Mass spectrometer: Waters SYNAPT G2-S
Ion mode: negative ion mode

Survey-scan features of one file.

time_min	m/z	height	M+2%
0.77	149.046	3.7e4	-
0.77	254.982	1.9e4	-
0.77	190.018	5.7e3	-
0.77	260.874	5.4e3	-
0.77	119.035	5.3e3	-
0.77	175.025	4.1e3	-
0.77	101.024	2.7e3	-
0.85	191.020	6.9e5	1
0.85	111.009	3.4e5	-
0.85	167.021	2.8e5	-
0.85	129.019	3.5e4	-
0.85	261.027	1.2e4	-
0.85	147.030	1.2e4	-
0.85	125.024	7.5e3	-
0.85	180.034	3.7e3	-
0.85	113.025	3.4e3	-
0.85	133.051	3.1e3	-
0.85	143.035	2.0e3	-
0.91	216.910	4.1e4	-
0.91	336.860	8.4e3	-
0.91	264.055	4.4e3	-
0.91	358.841	3.8e3	-
0.91	474.984	3.3e3	-
0.91	194.961	3.2e3	-
0.91	243.062	3.0e3	-
0.91	153.030	2.0e3	-
0.99	188.986	7.6e4	-
0.99	310.969	1.6e4	-
0.99	405.028	1.4e4	-
0.99	427.011	4.9e3	-
0.99	109.029	3.8e3	-
0.99	194.049	3.1e3	-
1.05	332.951	9.2e3	-
1.05	258.992	4.2e3	-
1.05	151.026	3.9e3	-
1.11	165.042	2.1e4	-
1.11	128.035	8.2e3	-
1.11	209.057	7.4e3	-
1.11	188.057	2.9e3	-
1.11	344.040	2.7e3	-
